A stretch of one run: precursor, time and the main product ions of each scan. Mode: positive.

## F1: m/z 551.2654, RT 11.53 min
> 150.1271; 16
> 226.9476; 29
> 254.2872; 20
> 281.9320; 26
> 378.1831; 29
> 481.2560; 32
> 482.2752; 19
> 483.2531; 18
> 492.5433; 24
> 503.2424; 20
> 504.0961; 18
> 508.5436; 100
> 509.5567; 29
> 549.4232; 24

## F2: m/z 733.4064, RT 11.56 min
> 158.9620; 58
> 226.9489; 100
> 295.2150; 49
> 323.1482; 65
> 339.2867; 50
> 430.9121; 68
> 460.9270; 46
> 547.4554; 45
> 565.2847; 46
> 699.9779; 46
> 711.5541; 57
> 729.4656; 97
> 729.6118; 56
> 730.4586; 47

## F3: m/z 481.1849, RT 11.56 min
> 130.1582; 37
> 149.0224; 36
> 219.1697; 32
> 254.2938; 30
> 278.0900; 34
> 306.1762; 31
> 315.1540; 50
> 415.3171; 41
> 439.2856; 28
> 440.2703; 34
> 441.3007; 100
> 442.3008; 61
> 478.2134; 30
> 478.2814; 28

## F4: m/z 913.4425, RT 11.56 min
> 226.9500; 60
> 265.9625; 60
> 421.1441; 46
> 430.9153; 100
> 469.3254; 73
> 532.3973; 43
> 592.2714; 44
> 605.8929; 50
> 631.3315; 72
> 685.3741; 88
> 773.4997; 50
> 776.8264; 43
> 895.7750; 42
> 911.5934; 55

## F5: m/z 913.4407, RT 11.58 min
> 71.9472; 14
> 135.0015; 15
> 211.2078; 14
> 218.8961; 14
> 226.9544; 21
> 254.8656; 14
> 362.9262; 14
> 468.2828; 16
> 583.3235; 15
> 631.3292; 49
> 685.3794; 100
> 686.3831; 28
> 751.5248; 26
> 752.5329; 14

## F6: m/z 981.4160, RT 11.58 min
> 226.9549; 11
> 274.1228; 8
> 287.0404; 8
> 412.2133; 7
> 421.1283; 11
> 461.1146; 8
> 522.5944; 10
> 535.5005; 12
> 537.3079; 8
> 631.3404; 11
> 913.5845; 100
> 914.5878; 80
> 915.5940; 19
> 935.5604; 10

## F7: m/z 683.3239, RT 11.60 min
> 226.9468; 68
> 287.0840; 68
> 325.0611; 69
> 362.9344; 71
> 377.2168; 74
> 430.9516; 78
> 486.2208; 71
> 529.3579; 68
> 545.2929; 68
> 566.8945; 85
> 601.5419; 80
> 613.3335; 100
> 619.4857; 75
> 681.3418; 91

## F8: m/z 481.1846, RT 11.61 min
> 103.0362; 17
> 138.1007; 16
> 156.1000; 17
> 185.0437; 17
> 226.7426; 17
> 232.0859; 21
> 417.2537; 21
> 441.2941; 100
> 442.2954; 29
> 444.3043; 17
> 473.9442; 21
> 478.2815; 17
> 478.7733; 18
> 479.2504; 29

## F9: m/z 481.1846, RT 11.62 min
> 107.9613; 11
> 144.0705; 14
> 254.2846; 13
> 284.3030; 12
> 292.1704; 10
> 297.1536; 10
> 304.1953; 11
> 337.2525; 12
> 375.9623; 10
> 433.3387; 12
> 441.2966; 100
> 478.7783; 10
> 479.2007; 12
> 479.2791; 10

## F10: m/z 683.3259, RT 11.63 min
> 137.1298; 59
> 159.9621; 52
> 214.1561; 76
> 215.1268; 58
> 227.2007; 93
> 326.3004; 57
> 352.8301; 56
> 362.1902; 56
> 495.2706; 61
> 613.3436; 57
> 627.0772; 52
> 679.5157; 100
> 681.4193; 85
> 681.4701; 64

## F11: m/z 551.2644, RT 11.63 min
> 156.0778; 20
> 191.1126; 12
> 209.0389; 10
> 254.2773; 10
> 283.3275; 11
> 312.3033; 11
> 414.2722; 11
> 465.2531; 13
> 481.2605; 20
> 508.5439; 100
> 509.5477; 43
> 520.5917; 11
> 548.3859; 10
> 549.3915; 15

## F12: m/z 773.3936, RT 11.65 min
> 158.9640; 30
> 226.9514; 48
> 295.9473; 10
> 362.9250; 29
> 430.9102; 58
> 469.2750; 19
> 498.9006; 54
> 545.3011; 25
> 546.3144; 17
> 566.8885; 33
> 567.8806; 14
> 634.8781; 21
> 702.8587; 9
> 771.4871; 100

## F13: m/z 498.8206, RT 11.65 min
> 122.0957; 7
> 158.9641; 11
> 217.0981; 7
> 226.9508; 100
> 229.0858; 7
> 231.0929; 7
> 294.9331; 12
> 296.9854; 7
> 362.9273; 9
> 430.9124; 10
> 455.3094; 11
> 463.2799; 7
> 496.3248; 7
> 496.5302; 15

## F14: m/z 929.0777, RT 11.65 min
> 226.9488; 56
> 226.9825; 55
> 318.9736; 50
> 355.0723; 85
> 356.0750; 100
> 357.0739; 56
> 362.9314; 51
> 374.1048; 61
> 445.1186; 82
> 460.7779; 50
> 499.3703; 60
> 516.9432; 50
> 654.4955; 54
> 926.2389; 50

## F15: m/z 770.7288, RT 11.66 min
> 158.9619; 55
> 185.0439; 33
> 226.9511; 100
> 253.8817; 22
> 265.9617; 33
> 430.9122; 40
> 469.2727; 43
> 498.8993; 50
> 545.3046; 59
> 547.3031; 31
> 566.8917; 41
> 631.2642; 22
> 634.8729; 36
> 768.6221; 22

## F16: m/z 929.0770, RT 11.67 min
> 221.0800; 29
> 226.9508; 52
> 281.0462; 53
> 342.0201; 29
> 362.9235; 37
> 371.1012; 100
> 372.0969; 43
> 430.0853; 29
> 445.1198; 75
> 446.1226; 35
> 447.1127; 46
> 519.1349; 58
> 860.5365; 34
> 925.2700; 38

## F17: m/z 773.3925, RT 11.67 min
> 158.9668; 28
> 226.9489; 41
> 227.9488; 12
> 362.9230; 23
> 430.9076; 19
> 431.3054; 11
> 454.9856; 11
> 498.8910; 16
> 545.2993; 41
> 546.3145; 12
> 566.8917; 12
> 702.8801; 11
> 770.5894; 11
> 771.4819; 100

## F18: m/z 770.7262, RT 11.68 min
> 158.9646; 38
> 226.9507; 100
> 227.9517; 20
> 362.9277; 53
> 430.9137; 41
> 431.9151; 21
> 469.2657; 23
> 498.8948; 40
> 545.3057; 43
> 546.3075; 19
> 566.8817; 36
> 635.8860; 26
> 702.8554; 29
> 704.6053; 18

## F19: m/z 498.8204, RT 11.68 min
> 158.0370; 7
> 158.9628; 17
> 194.9209; 9
> 226.9498; 100
> 227.9534; 15
> 362.9223; 8
> 379.3013; 8
> 430.9142; 12
> 455.3100; 13
> 456.3127; 9
> 458.9457; 7
> 463.2651; 7
> 497.2397; 14
> 497.2820; 9

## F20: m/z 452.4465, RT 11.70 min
> 125.0226; 91
> 129.9855; 64
> 158.9691; 100
> 243.2813; 78
> 262.1296; 83
> 270.3269; 67
> 315.1378; 78
> 315.1993; 81
> 323.1547; 74
> 371.1633; 69
> 419.2589; 78
> 449.2746; 83
> 450.2563; 86
> 450.4900; 67

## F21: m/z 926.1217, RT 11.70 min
> 226.9484; 28
> 266.9989; 36
> 281.0515; 36
> 299.0637; 25
> 300.0591; 26
> 341.0127; 30
> 355.0686; 100
> 356.0695; 24
> 371.0995; 76
> 372.1008; 32
> 373.0951; 29
> 429.0903; 39
> 445.1180; 87
> 519.1306; 27

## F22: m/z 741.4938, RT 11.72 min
> 100.1186; 15
> 142.0500; 15
> 158.9622; 30
> 226.9507; 35
> 228.9596; 15
> 285.2130; 16
> 368.9469; 15
> 380.3157; 100
> 381.1928; 15
> 381.3162; 25
> 605.9038; 18
> 738.5128; 18
> 738.8278; 15
> 739.5107; 17

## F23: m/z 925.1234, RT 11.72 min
> 147.0635; 23
> 266.9995; 28
> 281.0508; 35
> 299.0604; 38
> 341.0135; 31
> 343.0114; 28
> 355.0658; 100
> 356.0713; 40
> 371.1013; 55
> 372.1006; 38
> 415.0394; 23
> 445.1189; 27
> 519.1404; 22
> 922.0125; 22

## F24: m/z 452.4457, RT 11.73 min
> 151.0358; 48
> 187.0388; 51
> 228.2764; 48
> 256.3035; 100
> 271.3169; 44
> 273.2145; 48
> 279.1533; 45
> 320.8566; 51
> 366.1622; 44
> 385.2260; 56
> 386.2402; 61
> 413.2660; 78
> 450.2005; 44
> 452.4450; 69

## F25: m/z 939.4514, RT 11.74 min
> 226.9490; 77
> 314.2783; 50
> 337.2729; 39
> 362.9247; 54
> 498.9034; 48
> 522.5944; 100
> 523.5938; 80
> 659.3562; 43
> 683.3612; 41
> 684.3740; 49
> 741.8754; 38
> 770.8596; 41
> 771.4904; 38
> 937.7161; 42

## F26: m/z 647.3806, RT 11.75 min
> 136.1154; 9
> 158.9570; 11
> 226.9518; 12
> 303.1585; 10
> 408.2678; 12
> 425.1270; 10
> 430.9098; 19
> 471.1030; 10
> 478.3648; 16
> 559.3951; 25
> 577.5148; 12
> 643.5178; 11
> 645.3665; 10
> 645.4704; 100

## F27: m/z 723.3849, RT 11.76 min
> 226.9511; 86
> 243.9373; 50
> 253.0740; 50
> 430.9087; 42
> 447.9063; 50
> 495.2936; 54
> 653.4754; 37
> 679.5466; 51
> 685.4329; 100
> 686.4432; 59
> 719.4480; 43
> 719.5176; 39
> 719.8152; 48
> 721.5250; 47

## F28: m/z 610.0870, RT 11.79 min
> 149.0453; 10
> 221.0834; 17
> 239.0939; 17
> 266.9966; 30
> 281.0484; 26
> 285.0078; 16
> 299.0600; 19
> 355.0701; 100
> 356.0690; 34
> 357.0644; 20
> 371.1011; 16
> 577.1251; 11
> 578.1261; 10
> 590.5825; 10

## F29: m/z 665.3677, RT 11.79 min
> 158.9599; 57
> 204.1094; 89
> 226.9496; 100
> 227.1950; 31
> 283.2596; 53
> 311.2867; 38
> 355.0718; 32
> 362.9220; 60
> 647.4601; 43
> 648.4646; 45
> 661.9626; 32
> 662.4952; 40
> 662.7547; 34
> 663.4528; 36

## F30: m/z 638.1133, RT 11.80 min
> 136.1062; 26
> 138.0303; 26
> 158.9618; 54
> 160.9634; 25
> 226.9494; 93
> 227.1950; 29
> 291.2351; 30
> 294.9412; 35
> 298.3304; 26
> 350.9443; 25
> 362.9240; 100
> 430.9124; 53
> 498.8951; 30
> 569.3005; 32

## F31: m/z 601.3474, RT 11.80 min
> 135.0035; 42
> 163.0365; 43
> 165.0906; 42
> 226.9500; 100
> 292.2070; 44
> 294.9505; 38
> 353.2255; 38
> 362.9232; 56
> 465.2168; 41
> 473.3200; 50
> 581.4927; 40
> 598.3855; 42
> 599.4493; 50
> 601.3478; 58

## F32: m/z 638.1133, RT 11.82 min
> 158.9655; 40
> 226.9493; 60
> 283.2663; 57
> 284.2713; 40
> 287.1693; 40
> 362.9279; 100
> 498.8963; 67
> 569.3155; 46
> 609.2744; 44
> 634.3344; 40
> 635.1044; 42
> 635.4207; 82
> 635.4580; 44
> 636.1222; 71

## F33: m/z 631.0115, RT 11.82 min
> 122.0972; 93
> 123.0908; 39
> 158.9642; 45
> 226.9538; 85
> 265.9787; 40
> 275.1227; 35
> 294.9358; 53
> 361.1769; 37
> 362.9290; 100
> 394.8760; 38
> 430.9161; 83
> 498.9035; 55
> 547.2713; 41
> 627.3638; 48

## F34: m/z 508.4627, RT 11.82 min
> 98.0353; 46
> 123.1129; 38
> 181.0870; 39
> 192.1459; 44
> 256.2635; 100
> 257.2727; 80
> 284.2927; 85
> 304.9739; 49
> 425.1856; 66
> 437.2342; 49
> 441.2997; 92
> 469.3309; 49
> 505.3247; 49
> 506.6502; 42

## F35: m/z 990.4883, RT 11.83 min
> 217.1105; 10
> 226.9510; 16
> 313.1837; 9
> 427.2436; 14
> 488.4100; 9
> 531.2365; 18
> 532.2341; 16
> 560.2416; 12
> 590.2584; 12
> 591.2606; 100
> 592.2601; 35
> 593.2651; 16
> 869.5549; 51
> 870.5589; 21

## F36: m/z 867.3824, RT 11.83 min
> 299.0759; 6
> 301.2130; 5
> 347.1968; 5
> 497.3084; 16
> 498.3147; 5
> 537.2970; 4
> 543.2954; 4
> 544.2976; 5
> 583.2974; 4
> 799.5344; 100
> 800.5383; 50
> 801.5403; 16
> 821.5144; 8
> 822.5148; 4

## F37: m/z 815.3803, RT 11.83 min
> 145.0541; 95
> 206.1268; 84
> 270.9799; 77
> 364.2236; 94
> 381.2557; 75
> 407.2483; 80
> 495.2983; 80
> 506.2786; 72
> 517.0262; 70
> 681.0535; 84
> 750.5295; 100
> 812.6677; 100
> 813.5435; 98
> 813.6241; 92

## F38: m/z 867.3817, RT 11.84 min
> 299.0694; 3
> 497.3109; 14
> 498.3116; 4
> 543.2902; 7
> 799.5327; 100
> 800.5366; 51
> 801.5408; 17
> 802.5361; 5
> 821.5131; 9

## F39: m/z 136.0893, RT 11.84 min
> 88.9098; 8
> 106.0623; 13
> 118.8474; 8
> 120.0788; 24
> 121.0886; 100
> 122.0938; 9
> 134.0946; 8

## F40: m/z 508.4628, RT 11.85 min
> 98.0292; 36
> 174.0528; 39
> 214.1097; 37
> 230.1052; 37
> 243.2948; 38
> 254.2829; 42
> 256.2606; 100
> 284.2959; 59
> 286.3097; 42
> 427.2060; 42
> 437.2327; 36
> 441.3007; 49
> 442.3112; 38
> 469.3259; 50

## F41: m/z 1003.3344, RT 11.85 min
> 299.0647; 10
> 497.3109; 26
> 537.3019; 15
> 543.2866; 10
> 584.2843; 8
> 799.5331; 100
> 800.5357; 51
> 801.5430; 15
> 802.5417; 11
> 821.5061; 12
> 822.5142; 11
> 957.4910; 19
> 998.7023; 16
> 999.6957; 11

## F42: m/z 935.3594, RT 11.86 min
> 497.3055; 19
> 498.3110; 6
> 499.3157; 4
> 522.6008; 5
> 537.2888; 6
> 799.5322; 100
> 800.5363; 59
> 801.5387; 27
> 802.5491; 5
> 803.5549; 4
> 821.5141; 4
> 932.2229; 4
> 932.6996; 4
> 933.7018; 5

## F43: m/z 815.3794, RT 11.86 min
> 150.1268; 73
> 173.0786; 86
> 205.1364; 63
> 333.1582; 56
> 408.1518; 56
> 430.9071; 100
> 499.8915; 59
> 542.9363; 61
> 577.3757; 57
> 665.4630; 76
> 749.5107; 78
> 813.5745; 90
> 813.7176; 61
> 813.8047; 87

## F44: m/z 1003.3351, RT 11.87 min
> 158.9593; 9
> 226.9494; 11
> 259.0790; 9
> 583.2866; 11
> 727.2369; 9
> 799.5291; 100
> 800.5331; 60
> 801.5302; 30
> 802.5317; 10
> 821.5215; 12
> 822.5148; 11
> 957.4833; 21
> 958.4907; 16
> 1000.7073; 11

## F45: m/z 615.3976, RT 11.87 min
> 147.0636; 27
> 221.0813; 33
> 222.0885; 28
> 285.2149; 30
> 286.2195; 28
> 313.2708; 58
> 314.2733; 28
> 355.0671; 36
> 356.0641; 28
> 357.0654; 92
> 358.0658; 43
> 612.1816; 59
> 613.1792; 70
> 613.3367; 100

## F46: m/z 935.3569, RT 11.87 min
> 226.9474; 4
> 283.2663; 4
> 311.3030; 4
> 441.2971; 6
> 497.3055; 15
> 519.5509; 4
> 522.5974; 4
> 543.2928; 4
> 798.6713; 4
> 799.5307; 100
> 799.6481; 4
> 800.5323; 52
> 801.5326; 17
> 931.6726; 5

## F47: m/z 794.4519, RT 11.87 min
> 239.2359; 10
> 285.2188; 10
> 313.2703; 20
> 359.2548; 11
> 475.3292; 7
> 497.3062; 100
> 498.3054; 16
> 504.5267; 6
> 543.2908; 26
> 544.2926; 10
> 615.4941; 7
> 637.4745; 7
> 791.5615; 6
> 792.4586; 6

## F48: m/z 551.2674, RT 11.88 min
> 215.0896; 20
> 254.2806; 31
> 298.3491; 26
> 351.1528; 18
> 382.1787; 17
> 437.8305; 17
> 462.2899; 18
> 481.2568; 65
> 485.7943; 20
> 492.5480; 21
> 508.5414; 100
> 509.5486; 43
> 548.3654; 20
> 549.3404; 23

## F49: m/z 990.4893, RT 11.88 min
> 226.9526; 24
> 515.2491; 14
> 531.2260; 29
> 532.2379; 16
> 559.2300; 13
> 576.2932; 13
> 590.2496; 12
> 591.2566; 100
> 592.2595; 48
> 593.2603; 23
> 800.5253; 11
> 869.5555; 83
> 870.5538; 53
> 872.5617; 12

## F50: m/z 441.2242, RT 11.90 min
> 119.0863; 47
> 201.1494; 51
> 217.1017; 44
> 275.1094; 43
> 304.9728; 44
> 315.1537; 51
> 331.1859; 46
> 371.1660; 44
> 399.2515; 46
> 401.2156; 46
> 438.2326; 100
> 438.5180; 52
> 439.2454; 95
> 439.5106; 69

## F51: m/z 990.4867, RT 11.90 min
> 226.9522; 33
> 265.9650; 15
> 362.9262; 12
> 531.2342; 28
> 532.2325; 11
> 559.2299; 19
> 575.2545; 13
> 590.2429; 13
> 591.2591; 100
> 592.2638; 57
> 593.2662; 25
> 869.5590; 79
> 869.6584; 16
> 870.5649; 37

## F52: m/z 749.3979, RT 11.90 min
> 136.0094; 44
> 158.9656; 46
> 226.9565; 62
> 281.2488; 40
> 337.2825; 40
> 362.9283; 46
> 469.2786; 53
> 521.3090; 97
> 522.3062; 43
> 580.2822; 46
> 612.4661; 53
> 683.4521; 100
> 709.3666; 49
> 746.8430; 46

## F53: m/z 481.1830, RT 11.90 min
> 122.0576; 15
> 122.0972; 11
> 123.1151; 12
> 185.0444; 14
> 209.0480; 12
> 271.1503; 11
> 296.2220; 15
> 307.0728; 12
> 329.1720; 13
> 331.1859; 13
> 371.1523; 13
> 441.2970; 100
> 474.7910; 13
> 478.3137; 19

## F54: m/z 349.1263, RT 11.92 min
> 145.9605; 34
> 217.0946; 37
> 226.9475; 19
> 244.1293; 34
> 265.9683; 50
> 307.2314; 36
> 324.9349; 29
> 333.1023; 27
> 347.1255; 32
> 347.1655; 100
> 347.2501; 68

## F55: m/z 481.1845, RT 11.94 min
> 155.1462; 31
> 201.0943; 31
> 226.9498; 27
> 243.1165; 25
> 243.9405; 27
> 286.3518; 27
> 297.7355; 33
> 311.2092; 31
> 343.1373; 26
> 433.3325; 27
> 441.2899; 100
> 442.3161; 31
> 478.3798; 26
> 479.3203; 27

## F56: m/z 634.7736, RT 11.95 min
> 158.9633; 37
> 193.1249; 16
> 226.9501; 75
> 257.2555; 14
> 294.9304; 21
> 362.9234; 100
> 430.9094; 50
> 431.9107; 22
> 498.8923; 17
> 582.8115; 15
> 631.4880; 19
> 631.5767; 34
> 632.1154; 16
> 633.0995; 32

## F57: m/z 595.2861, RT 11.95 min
> 205.1609; 24
> 226.9536; 100
> 257.1470; 30
> 320.8691; 24
> 388.8595; 28
> 525.2798; 49
> 526.2845; 59
> 553.4545; 29
> 565.1976; 25
> 585.6490; 26
> 592.4071; 25
> 593.3162; 37
> 593.3589; 39
> 593.4842; 28

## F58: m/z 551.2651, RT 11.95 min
> 111.0800; 47
> 122.0941; 48
> 134.0961; 52
> 213.1167; 48
> 217.0679; 51
> 282.3151; 63
> 287.1430; 48
> 298.3504; 56
> 481.2604; 100
> 493.2996; 69
> 508.5364; 95
> 548.5645; 65
> 549.3267; 52
> 551.2708; 73

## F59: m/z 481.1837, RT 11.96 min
> 119.0860; 36
> 141.1218; 34
> 166.0818; 32
> 226.9443; 34
> 254.2866; 32
> 256.2555; 39
> 271.1495; 34
> 433.2888; 36
> 441.2955; 100
> 442.2973; 42
> 442.3314; 43
> 479.2519; 63
> 479.3703; 33
> 479.4173; 36

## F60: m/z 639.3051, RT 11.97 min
> 174.1182; 52
> 176.1510; 47
> 211.0574; 43
> 226.9491; 71
> 241.8781; 48
> 265.9708; 47
> 272.1037; 59
> 280.3044; 45
> 283.2635; 100
> 310.3231; 44
> 371.1665; 42
> 569.3047; 98
> 570.3206; 74
> 637.3893; 50

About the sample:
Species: Cyanobacteria
MS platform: maXis
Study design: A library of chromatographic fractions from cyanobacteria collections was profiled by LC-MS/MS for molecular networking and natural product discovery. Runs are plate-well fractions plus DMSO and solvent blanks; no treatment comparison is designed.
Preparation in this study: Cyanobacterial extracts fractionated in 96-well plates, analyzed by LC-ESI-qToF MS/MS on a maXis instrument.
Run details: method: LC-ESI-qToF MS/MS, maXis
Data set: Cyanobacteria
Accession: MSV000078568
